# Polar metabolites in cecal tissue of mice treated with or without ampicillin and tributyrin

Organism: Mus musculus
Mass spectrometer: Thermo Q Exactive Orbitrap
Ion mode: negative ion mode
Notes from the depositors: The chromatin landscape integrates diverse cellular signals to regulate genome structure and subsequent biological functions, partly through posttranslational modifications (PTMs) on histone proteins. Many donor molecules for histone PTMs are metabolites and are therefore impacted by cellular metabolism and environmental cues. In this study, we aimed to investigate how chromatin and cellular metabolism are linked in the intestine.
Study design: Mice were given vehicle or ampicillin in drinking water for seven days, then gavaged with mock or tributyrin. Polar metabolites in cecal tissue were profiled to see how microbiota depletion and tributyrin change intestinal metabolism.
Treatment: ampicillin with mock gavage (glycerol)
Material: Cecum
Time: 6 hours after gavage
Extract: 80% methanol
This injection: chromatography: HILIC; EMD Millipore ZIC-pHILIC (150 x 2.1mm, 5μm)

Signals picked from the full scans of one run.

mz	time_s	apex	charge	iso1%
101.025	1253	1.7e5	-	-
106.041	1255	2.9e5	-	-
111.009	1255	4.9e4	-	-
61.008	1263	4.0e4	-	-
72.996	1267	7.3e4	-	-
61.009	1269	3.9e4	-	-
106.041	1275	2.2e5	-	-
115.040	1275	8.7e4	-	-
61.008	1275	4.4e4	-	-
294.953	1275	3.7e4	-	-
94.981	1279	1.2e5	-	-
130.984	1279	8.7e4	-	-
112.052	1281	1.6e5	-	-
72.996	1283	7.2e4	-	-
146.961	1287	6.4e4	-	-
107.036	1287	3.5e4	-	-
99.009	1289	4.0e4	-	-
72.996	1291	5.1e4	-	-
103.999	1293	1.0e5	-	-
60.977	1299	4.1e4	-	-
106.041	1301	1.7e5	-	-
112.937	1303	1.4e5	-	-
107.036	1303	5.7e4	-	-
61.009	1305	3.8e4	-	-
61.008	1311	3.6e4	-	-
126.031	1313	1.4e5	-	-
143.916	1317	1.0e5	-	-
111.009	1317	3.8e4	-	-
94.981	1319	1.1e5	-	-
146.961	1321	7.4e4	-	-
106.041	1323	2.6e5	-	-
98.025	1323	9.3e4	-	-
107.036	1323	8.6e4	-	-
110.036	1323	3.9e4	-	-
132.057	1323	3.8e4	-	-
101.025	1335	1.6e5	-	-
72.996	1335	7.0e4	-	-
61.008	1337	3.8e4	-	-
165.019	1339	1.4e5	-	-
121.030	1339	9.9e4	-	-
